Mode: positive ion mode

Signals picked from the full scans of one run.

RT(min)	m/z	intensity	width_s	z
16.23	600.410	8.6e1	3	-
16.23	540.535	7.0e1	8	-
16.24	567.410	2.7e2	4	-
16.24	585.418	2.5e2	3	-
16.24	601.411	1.8e2	4	-
16.24	568.415	1.7e2	3	-
16.24	586.431	1.2e2	4	-
16.24	583.398	8.9e1	4	-
16.24	602.424	8.7e1	3	-
16.24	584.414	2.1e2	3	-
16.24	608.599	9.9e1	11	-
16.24	524.509	7.1e1	20	-
16.25	620.605	8.5e1	7	-
16.25	622.606	7.7e1	8	-
16.26	622.618	8.6e1	14	-
16.26	582.579	8.0e1	7	-
16.26	548.509	7.2e1	16	-
16.27	554.550	7.6e1	6	1
16.29	633.137	7.1e1	3	-
16.30	606.586	1.1e2	37	-
16.30	618.583	9.2e1	12	1
16.30	566.559	1.1e2	11	-
16.30	564.542	8.9e1	12	-
16.32	636.621	7.5e1	7	1
16.33	592.565	1.3e2	8	-
16.33	618.590	8.8e1	24	-
16.33	582.589	8.7e1	5	-
16.35	576.543	8.3e1	3	1
16.35	562.525	7.6e1	6	-
16.37	594.584	1.0e2	35	-
16.42	592.573	1.1e2	8	1
16.42	596.592	7.5e1	25	-
16.43	552.541	8.7e1	5	-
16.45	538.517	9.1e1	5	-
16.45	620.600	9.0e1	32	-
16.46	562.521	7.3e1	18	-
16.47	576.537	8.0e1	11	-
16.49	622.613	8.0e1	6	-
16.50	592.566	8.9e1	4	-
16.51	226.949	1.2e2	21	-
16.51	636.623	7.2e1	16	-
16.51	158.964	7.1e1	5	-
16.51	406.325	7.0e1	14	-
16.52	564.537	8.6e1	7	-
16.55	538.522	7.2e1	9	-
16.56	582.587	7.1e1	6	-
16.56	622.620	7.0e1	6	-
16.57	158.960	6.8e1	4	-
16.57	594.577	9.0e1	10	-
16.62	101.069	1.3e2	104	-
16.62	564.544	8.3e1	8	-
16.64	622.610	7.8e1	5	-
16.64	582.578	7.4e1	17	-
16.67	158.963	8.1e1	20	-
16.67	430.901	7.0e1	5	-
16.68	413.257	1.2e3	4	1
16.68	803.527	1.7e2	3	1
16.68	430.909	7.2e1	22	-
16.68	596.600	6.8e1	4	-
16.69	391.280	2.4e2	4	1
16.71	393.290	3.5e2	4	-
16.73	550.520	7.0e1	3	1
16.74	620.594	8.0e1	4	-
16.77	608.593	9.1e1	10	-
16.77	554.552	7.0e1	3	-
16.79	596.602	7.6e1	7	-
16.79	622.608	8.0e1	7	-
16.82	594.584	9.6e1	17	-
16.82	550.521	8.3e1	15	-
16.84	538.526	8.0e1	14	-
16.84	634.608	7.3e1	6	-
16.89	596.592	8.1e1	12	1
16.90	648.625	7.1e1	9	-
16.90	393.290	2.6e2	5	-
16.90	568.567	7.3e1	7	-
16.91	541.108	1.3e2	5	1
16.91	578.559	8.8e1	10	-
16.92	536.157	1.9e2	5	1
16.92	622.608	8.4e1	6	-
16.92	590.548	8.2e1	5	-
16.93	578.551	8.9e1	4	-
16.93	564.539	8.4e1	10	-
16.93	582.582	8.1e1	13	-
16.94	606.590	8.8e1	5	-
16.94	562.527	7.4e1	6	-
16.95	430.907	8.2e1	13	-
16.95	158.962	7.9e1	5	-
16.96	608.603	9.9e1	26	-
16.96	538.525	7.2e1	6	1
16.97	622.619	7.6e1	5	-
17.00	957.542	2.4e2	4	1
17.01	338.302	2.6e3	3	-
17.01	360.320	1.5e2	4	-
17.01	339.786	8.8e1	4	-
17.02	675.662	1.2e3	3	1
17.02	338.868	9.8e2	3	-
17.02	321.308	5.2e2	5	1
17.02	339.135	4.0e2	2	-
17.02	250.172	3.6e2	6	1
17.02	340.027	3.5e2	4	-
17.02	338.770	3.4e2	2	-
17.02	406.320	2.4e2	3	-
17.02	340.774	1.7e2	3	-
17.02	339.650	1.7e2	3	-
17.02	339.509	1.0e2	3	-
17.02	228.193	1.0e2	4	-
17.02	697.646	8.8e1	4	1
17.02	341.153	8.2e1	4	-
17.02	685.420	6.9e1	7	1
17.03	954.596	4.7e2	7	1
17.03	340.524	7.7e1	3	-
17.04	312.320	2.2e2	4	-
17.04	613.478	1.0e2	4	-
17.04	1896.126	7.2e1	5	1
17.05	1095.532	9.3e1	9	-
17.05	610.611	8.8e1	5	-
17.06	959.555	5.6e3	7	1
17.06	1027.540	5.3e2	8	1
17.06	975.535	9.9e1	7	-
17.06	618.586	8.5e1	9	1
17.06	582.586	8.0e1	3	-
17.06	933.502	4.8e2	8	1
17.06	893.472	2.7e2	9	1
17.06	1095.522	1.0e2	6	1
17.06	650.641	8.4e1	6	-
17.06	1066.554	7.9e1	6	-
17.07	853.440	2.6e2	9	1
17.07	620.605	1.0e2	6	-
17.07	538.520	8.8e1	14	-
17.07	567.415	7.2e1	5	-
17.08	594.588	1.3e2	3	-
17.08	580.564	1.1e2	7	-
17.08	568.567	9.4e1	18	-
17.08	576.533	9.3e1	5	-
17.08	540.537	6.8e1	21	-
17.09	606.586	1.3e2	21	1
17.09	915.435	8.8e1	10	-
17.10	594.579	1.4e2	11	-
17.10	568.571	8.9e1	12	-
17.10	624.623	7.9e1	16	-
17.10	413.267	7.2e1	12	-
17.11	604.570	9.9e1	52	-
17.12	632.600	1.1e2	64	-
17.12	596.597	9.1e1	4	-
17.12	576.537	9.0e1	18	-
17.13	580.570	1.2e2	7	-
17.13	634.614	1.2e2	27	-
17.13	540.544	6.8e1	4	-
17.14	566.551	1.2e2	5	-
17.14	648.633	1.1e2	32	1
17.15	368.383	2.2e2	5	1
17.15	588.533	6.8e1	25	-
17.15	593.573	6.7e1	17	-
17.16	578.550	1.1e2	13	1
17.16	622.607	1.1e2	4	-
17.16	644.601	7.0e1	6	-
17.16	621.598	6.7e1	17	-
17.17	608.600	1.2e2	15	-
17.17	636.630	9.8e1	31	-
17.17	664.657	6.9e1	22	-
17.17	630.588	8.8e1	13	-
17.18	594.587	1.2e2	24	-
17.18	622.616	1.1e2	8	1
17.18	604.566	1.1e2	13	1
17.18	618.578	9.4e1	8	-
17.18	593.563	6.9e1	5	-
17.19	674.647	7.5e1	16	-
17.20	550.523	9.9e1	11	1
17.20	590.549	9.7e1	5	-
17.20	538.520	9.3e1	6	-
17.20	536.507	7.7e1	9	-
17.20	362.925	7.0e1	7	-
17.21	582.580	7.6e1	4	-
17.21	954.588	6.8e1	4	-
17.23	592.570	1.3e2	73	-
17.23	618.584	1.1e2	26	-
17.23	562.521	8.7e1	37	-
17.23	421.324	1.7e2	8	-
17.23	620.599	1.2e2	25	-
17.23	604.575	9.8e1	4	-
17.23	582.588	9.1e1	12	-
17.23	652.655	7.1e1	5	-
17.24	552.540	9.8e1	8	-
17.24	574.520	8.0e1	4	-
17.25	564.540	1.1e2	21	-
17.25	590.560	9.0e1	15	-
17.25	676.662	6.9e1	9	-
17.26	554.554	8.5e1	13	-
17.27	763.503	2.9e2	7	-
17.27	694.487	2.8e2	7	1
17.27	764.516	2.5e2	6	1
17.27	701.402	7.2e1	8	-
17.28	685.423	1.1e3	6	1
17.28	663.445	2.4e2	6	1
17.28	708.498	2.3e2	6	1
17.28	750.511	1.3e2	7	1
17.28	742.478	1.0e2	4	-
17.31	630.578	7.3e1	10	-
17.31	644.594	6.8e1	6	-
17.31	574.520	6.8e1	12	-
17.32	650.654	8.4e1	6	-
17.33	421.320	1.9e2	8	-
17.33	622.619	1.1e2	9	-
17.33	550.518	8.1e1	6	-
17.34	610.609	1.0e2	32	-
17.34	158.962	9.9e1	23	-
17.34	624.619	7.5e1	3	-
17.35	430.912	1.3e2	16	-
17.35	578.555	1.1e2	16	-
17.35	658.617	6.8e1	13	-
17.36	660.631	7.9e1	20	-
17.37	576.542	9.1e1	12	-
17.37	362.924	8.1e1	7	-
17.37	540.538	7.5e1	5	-
17.38	226.948	2.0e2	22	-
17.38	596.596	1.0e2	20	-
17.38	568.572	9.3e1	9	-
17.38	664.659	7.2e1	16	-
17.39	635.611	6.9e1	10	-
17.39	678.669	7.5e1	9	-
17.40	602.553	8.0e1	19	-
17.41	636.631	9.6e1	32	-
17.41	548.508	7.3e1	28	-
17.41	638.643	7.1e1	20	-
17.41	630.589	7.1e1	11	-
17.41	566.884	7.1e1	5	-
17.42	650.643	8.6e1	20	-
17.42	265.959	7.6e1	21	-
17.42	526.516	6.7e1	12	-
17.43	564.539	1.0e2	6	-
17.43	582.578	9.3e1	13	-
17.44	566.552	1.0e2	6	-
17.44	538.524	9.8e1	26	1
17.44	624.623	8.7e1	6	-
17.44	524.507	7.6e1	23	1
17.45	550.524	8.8e1	26	-
17.45	622.609	1.2e2	3	-
17.45	562.530	7.1e1	7	-
17.46	1002.469	9.1e1	4	-
17.46	644.600	7.4e1	10	-
17.46	540.537	7.4e1	8	-
17.47	865.490	9.2e2	4	1
17.47	806.561	5.1e2	3	1
17.47	813.475	3.4e2	4	1
17.47	793.408	2.1e2	4	-
17.47	1641.023	1.1e2	4	-
17.47	694.478	8.0e1	7	-
17.48	797.478	1.1e4	2	-
17.48	798.503	7.5e3	3	1
17.48	771.451	1.7e3	3	1
17.48	792.548	1.7e3	3	1
17.48	731.421	1.1e3	3	1
17.48	1572.018	1.1e3	3	1
17.48	691.391	9.1e2	3	1
17.48	753.391	3.8e2	3	1
17.48	613.481	3.2e2	3	-
17.48	833.461	1.9e2	5	1
17.48	820.574	1.6e2	2	-
17.48	766.474	1.3e2	3	-
17.48	725.399	1.2e2	3	-
17.48	843.507	1.2e2	3	-
17.48	933.477	1.2e2	5	-
17.48	765.430	1.1e2	3	-
17.48	787.436	1.0e2	3	-
17.48	707.390	1.0e2	5	-
17.48	805.454	1.0e2	3	-
17.48	788.443	9.0e1	4	-
17.48	748.427	8.0e1	3	-
17.49	904.508	1.0e2	3	1
17.49	759.376	6.8e1	6	-
17.50	630.582	7.4e1	17	-
17.50	554.552	7.8e1	25	-
17.50	536.509	7.6e1	23	-
17.51	646.617	9.2e1	24	1
17.51	536.503	7.0e1	7	-
17.51	616.571	6.8e1	2	-
17.52	606.585	1.2e2	28	-
17.52	564.539	9.6e1	4	-
17.52	959.554	9.0e1	18	-
17.52	602.553	7.8e1	4	-
17.53	608.608	1.2e2	8	-
17.53	552.539	1.1e2	28	-
17.53	604.575	9.5e1	4	-
17.53	650.633	7.7e1	7	-
17.53	548.508	7.6e1	9	1
17.55	634.611	1.1e2	18	-
17.55	644.606	6.8e1	4	-
17.55	638.630	7.4e1	7	-
17.56	624.624	1.0e2	3	-
17.56	604.570	9.4e1	4	-
17.56	552.542	9.0e1	6	-
17.56	596.601	8.7e1	17	-
17.56	662.651	8.1e1	22	-
17.63	226.949	3.2e2	16	-
17.63	1042.782	7.7e1	8	-
17.64	702.852	1.6e2	9	1
17.64	770.839	1.5e2	9	-
17.64	634.870	1.4e2	9	-
17.65	467.096	5.3e2	4	-
17.65	430.910	2.3e2	13	1
17.65	566.880	1.6e2	10	-
17.65	498.892	1.4e2	9	-
17.65	634.860	1.4e2	6	-
17.65	906.816	1.3e2	9	1
17.65	838.823	1.2e2	10	-
17.65	594.590	1.0e2	3	-
17.65	618.586	8.4e1	3	-
17.66	430.907	2.5e2	6	1
17.66	468.090	2.2e2	4	-
17.66	158.962	1.6e2	18	-
17.66	469.090	1.5e2	3	-
17.66	362.922	1.4e2	10	-
17.66	906.803	1.1e2	6	-
17.66	604.565	9.7e1	8	-
17.67	650.641	8.8e1	16	-
17.70	634.610	1.2e2	4	-
17.70	660.631	7.1e1	15	-
17.72	430.904	1.8e2	5	-
17.72	590.551	8.8e1	13	-
17.72	562.525	8.3e1	9	-
17.72	602.554	7.4e1	14	1
17.72	662.639	7.1e1	10	-
17.73	634.617	1.1e2	5	1
17.74	608.597	1.2e2	8	1
17.74	538.515	8.5e1	5	-
17.74	540.538	7.8e1	7	-
17.75	566.554	1.2e2	17	-
17.75	594.582	1.2e2	18	-
17.75	618.582	9.8e1	7	-
17.75	582.582	9.0e1	13	-
17.75	588.538	7.6e1	13	-
17.76	620.601	1.2e2	28	-
17.76	578.554	1.1e2	17	-
17.76	568.569	9.5e1	15	-
17.76	610.618	8.7e1	12	-
17.76	648.631	8.7e1	7	-
17.76	101.071	7.0e1	12	-
17.77	622.622	1.0e2	6	-
17.77	610.610	8.8e1	7	-
17.77	576.539	8.1e1	11	-
17.77	632.592	8.0e1	5	-
17.77	524.507	6.8e1	3	-
17.77	564.536	1.2e2	8	-
17.77	536.507	7.8e1	4	-
17.77	265.957	7.6e1	16	-
17.77	538.528	7.6e1	11	-
17.77	644.601	7.0e1	6	-
17.79	144.979	3.1e2	14	-
17.80	146.978	1.8e2	9	-
17.80	103.955	1.2e2	6	-
17.80	527.842	7.2e1	5	-
17.81	494.798	3.4e2	2	-
17.81	486.813	3.1e2	3	1
17.81	445.792	1.5e2	3	-
17.81	106.085	8.5e1	2	-
17.82	149.950	4.6e2	2	-
17.82	151.948	2.9e2	2	-
17.82	303.877	2.6e2	4	1
17.82	115.964	1.4e2	2	-
17.82	308.882	1.4e2	2	-
17.82	102.506	1.1e2	2	-
17.82	243.886	7.4e1	4	-
17.82	107.959	6.8e1	3	-
17.83	223.985	1.5e2	4	-
17.83	421.786	1.4e2	2	-
17.83	201.972	8.0e1	6	-
17.83	270.882	1.3e2	3	-
17.83	169.978	8.1e1	11	-
17.83	242.880	7.2e1	3	-
17.84	282.908	7.0e1	6	-
17.85	258.877	1.7e2	4	-
17.87	154.980	1.5e2	4	-
17.88	241.881	3.1e2	6	-
17.88	131.929	1.6e2	3	-
17.88	174.953	7.2e1	2	-
17.90	199.973	1.9e2	2	-
17.91	112.957	6.9e1	19	-
17.92	287.887	7.5e1	5	-
17.93	141.954	5.9e2	52	-
17.93	130.964	2.5e2	22	-
17.93	110.016	2.3e2	16	-
17.93	258.882	1.7e2	17	-
17.93	159.965	8.0e1	23	-
17.93	246.858	7.5e1	5	-
17.94	147.964	7.3e1	5	-
17.94	142.964	7.8e1	8	-
17.97	139.965	7.5e1	5	-
17.98	147.967	8.1e1	11	-
17.99	154.986	1.9e2	8	-
17.99	234.943	1.4e2	9	1
18.02	193.918	1.3e2	16	-
18.03	111.973	8.9e1	3	-
18.04	142.963	7.4e1	7	-
18.05	113.959	6.0e2	29	1
18.06	334.866	8.0e1	13	-
18.10	246.860	1.0e2	16	-
18.15	154.985	7.9e1	7	-
18.25	258.882	8.3e1	14	-
19.32	158.961	8.8e1	7	-
